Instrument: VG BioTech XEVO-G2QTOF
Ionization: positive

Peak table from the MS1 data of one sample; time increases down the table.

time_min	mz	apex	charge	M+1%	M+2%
2.50	249.073	2.0e2	-	-	-
2.50	125.063	1.5e2	-	-	-
2.50	1000.346	1.2e2	-	-	-
2.50	218.118	1.1e2	-	-	-
2.51	159.029	2.2e2	-	-	-
2.51	169.975	1.5e2	-	-	-
2.52	182.984	3.8e2	-	-	-
2.52	89.507	1.6e2	-	-	-
2.52	147.049	1.6e2	-	-	-
2.52	156.971	1.5e2	-	-	-
2.52	185.046	1.4e2	-	-	-
2.52	127.038	1.4e2	-	-	-
2.52	275.014	1.3e2	-	-	-
2.52	838.299	1.3e2	-	-	-
2.52	309.094	1.1e2	-	-	-
2.53	267.132	1.6e2	-	-	-
2.54	171.993	2.4e2	-	-	-
2.54	646.235	1.8e2	-	-	-
2.54	232.154	1.3e2	-	-	-
2.56	281.098	4.3e2	-	-	-
2.56	186.957	3.8e2	-	-	-
2.56	413.079	1.9e2	-	-	-
2.56	209.153	1.9e2	-	-	-
2.57	135.102	3.1e2	-	-	-
2.57	128.951	2.3e2	-	-	-
2.57	199.989	2.2e2	-	-	-
2.57	453.639	1.8e2	-	-	-
2.57	169.974	1.7e2	-	-	-
2.57	336.124	1.4e2	-	-	-
2.57	954.359	1.2e2	-	-	-
2.58	339.113	2.2e2	-	-	-
2.58	113.962	1.2e2	-	-	-
2.61	499.149	3.7e2	-	-	-
2.61	146.116	2.8e2	-	-	-
2.61	450.173	2.4e2	-	-	-
2.61	139.042	2.2e2	-	-	-
2.61	321.147	1.5e2	-	-	-
2.61	202.952	1.3e2	-	-	-
2.61	648.255	1.2e2	-	-	-
2.62	646.253	4.5e2	-	-	-
2.62	484.204	4.3e2	-	-	-
2.62	520.156	2.7e2	-	-	-
2.62	111.020	2.3e2	-	-	-
2.62	115.075	2.3e2	-	-	-
2.62	707.171	1.9e2	-	-	-
2.62	604.208	1.3e2	-	-	-
2.62	474.107	1.2e2	-	-	-
2.62	647.265	1.1e2	-	-	-
2.63	792.286	4.1e2	-	-	-
2.63	295.076	3.3e2	-	-	-
2.63	207.101	3.3e2	-	-	-
2.63	985.382	1.8e2	-	-	-
2.63	404.238	1.6e2	-	-	-
2.63	455.138	1.3e2	-	-	-
2.63	153.128	1.1e2	-	-	-
2.63	603.221	3.2e2	-	-	-
2.63	258.133	3.0e2	-	-	-
2.63	157.048	2.5e2	-	-	-
2.63	175.059	2.0e2	-	-	-
2.63	207.065	1.8e2	-	-	-
2.63	322.150	1.6e2	-	-	-
2.63	1015.360	1.6e2	-	-	-
2.63	112.018	1.3e2	-	-	-
2.64	169.978	1.3e2	-	-	-
2.64	111.043	1.5e2	-	-	-
2.64	652.232	1.1e2	-	-	-
2.66	822.302	3.9e2	-	-	-
2.66	110.019	3.9e2	-	-	-
2.66	167.070	2.6e2	-	-	-
2.66	224.131	2.5e2	-	-	-
2.66	712.202	1.9e2	-	-	-
2.66	186.076	1.5e2	-	-	-
2.66	652.256	1.4e2	-	-	-
2.66	297.079	1.3e2	-	-	-
2.66	194.075	1.2e2	-	-	-
2.66	151.075	1.1e2	-	-	-
2.67	735.149	4.7e2	2	130	-
2.67	223.132	4.3e2	-	-	-
2.67	356.100	3.3e2	-	-	-
2.67	745.143	3.1e2	-	-	-
2.67	356.115	2.1e2	-	-	-
2.67	1088.729	1.8e2	-	-	-
2.69	499.140	4.3e2	-	-	-
2.69	249.123	2.5e2	-	-	-
2.69	724.186	2.0e2	-	-	-
2.69	323.052	1.6e2	-	-	-
2.71	181.048	2.5e2	-	-	-
2.71	353.086	1.3e2	-	-	-
2.75	518.145	3.8e2	-	-	-
2.75	516.114	3.6e2	-	-	-
2.75	763.115	3.0e2	-	-	-
2.75	132.043	2.9e2	-	-	-
2.75	287.116	2.2e2	-	-	-
2.75	801.125	2.1e2	-	-	-
2.75	320.177	1.2e2	-	-	-
2.75	1470.308	1.2e2	-	-	-
2.75	807.182	1.2e2	-	-	-
2.75	450.199	1.1e2	-	-	-
2.77	662.177	4.2e2	-	-	-
2.77	762.098	4.0e2	-	-	-
2.77	762.133	3.7e2	-	-	-
2.77	1116.201	3.1e2	-	-	-
2.77	328.119	2.5e2	-	-	-
2.77	727.225	1.9e2	-	-	-
2.77	559.111	1.9e2	-	-	-
2.77	725.188	1.3e2	-	-	-
2.77	537.179	1.2e2	-	-	-
2.77	806.090	1.2e2	-	-	-
2.78	674.147	3.2e2	-	-	-
2.78	213.073	3.0e2	-	-	-
2.78	761.116	1.5e2	-	-	-
2.78	443.223	1.2e2	-	-	-
2.80	519.154	1.9e2	-	-	-
2.80	760.099	1.8e2	-	-	-
2.80	761.093	1.7e2	-	-	-
2.80	351.160	1.2e2	-	-	-
2.80	804.224	1.2e2	-	-	-
2.80	394.594	1.2e2	-	-	-
2.82	403.157	4.4e2	-	-	-
2.82	513.108	2.7e2	-	-	-
2.82	162.056	2.1e2	-	-	-
2.82	734.134	1.3e2	-	-	-
2.84	726.215	3.5e2	-	-	-
2.84	455.147	1.8e2	-	-	-
2.84	488.135	1.7e2	-	-	-
2.84	381.558	1.6e2	-	-	-
2.88	735.666	3.9e2	1	75	39
2.88	747.140	3.0e2	-	-	-
2.88	1088.748	2.4e2	-	-	-
2.88	733.643	1.9e2	-	-	-
2.88	533.131	1.9e2	-	-	-
2.88	801.112	1.6e2	-	-	-
2.88	535.151	1.5e2	-	-	-
2.88	748.178	1.2e2	-	-	-
2.90	735.642	3.8e2	-	-	-
2.90	693.206	3.1e2	-	-	-
2.90	723.180	3.0e2	-	-	-
2.90	726.237	3.0e2	-	-	-
2.90	1415.406	2.1e2	-	-	-
2.90	339.052	1.7e2	-	-	-
2.90	689.158	1.3e2	-	-	-
2.90	663.191	1.2e2	-	-	-
2.90	454.642	1.1e2	-	-	-
2.91	689.180	3.7e2	1	58	-
2.91	711.150	2.1e2	-	-	-
2.91	465.122	1.8e2	-	-	-
2.91	1017.311	1.2e2	-	-	-
2.91	195.064	1.2e2	-	-	-
2.91	1413.349	1.1e2	-	-	-
2.91	112.017	1.1e2	-	-	-
2.93	382.064	3.1e2	2	52	-
2.93	531.114	2.0e2	-	-	-
2.94	189.089	4.5e2	-	-	-
2.94	147.079	3.8e2	-	-	-
2.94	773.219	2.3e2	-	-	-
2.94	227.130	2.1e2	-	-	-
2.94	1017.274	1.8e2	-	-	-
2.94	801.135	1.5e2	-	-	-
2.96	130.049	1.5e2	-	-	-
2.96	154.990	1.4e2	-	-	-
2.96	169.087	1.2e2	-	-	-
2.96	151.074	1.1e2	-	-	-
2.97	822.288	3.4e2	-	-	-
2.97	513.097	1.8e2	-	-	-
2.97	295.054	1.3e2	-	-	-
2.97	127.075	1.1e2	-	-	-
3.01	193.072	2.3e2	-	-	-
3.01	659.151	1.7e2	-	-	-
3.02	613.173	4.7e2	-	-	-
3.02	595.174	3.8e2	-	-	-
3.02	171.995	2.1e2	-	-	-
3.02	225.146	2.0e2	-	-	-
3.02	519.136	1.6e2	-	-	-
3.02	147.042	1.3e2	-	-	-
3.02	365.134	4.6e2	-	-	-
3.02	273.058	3.0e2	-	-	-
3.02	596.273	2.1e2	-	-	-
3.02	871.231	2.0e2	-	-	-
3.02	128.948	1.6e2	-	-	-
3.02	417.148	1.5e2	-	-	-
3.03	661.175	4.5e2	1	26	-
3.03	603.219	2.8e2	-	-	-
3.03	153.129	2.4e2	-	-	-
3.03	141.958	2.1e2	-	-	-
3.05	454.022	3.4e2	-	-	-
3.05	318.155	2.6e2	-	-	-
3.05	443.224	2.5e2	-	-	-
3.05	138.055	2.4e2	-	-	-
3.05	270.004	2.3e2	-	-	-
3.05	735.190	1.5e2	-	-	-
3.06	499.128	4.4e2	-	-	-
3.06	763.110	3.5e2	-	-	-
3.06	728.671	2.2e2	2	119	-
3.06	762.140	1.7e2	-	-	-
3.06	544.134	1.2e2	-	-	-
3.08	444.160	3.8e2	-	-	-
3.10	338.099	3.2e2	-	-	-
3.10	179.036	1.7e2	-	-	-
3.10	1064.308	1.1e2	-	-	-
3.14	551.122	4.7e2	-	-	-
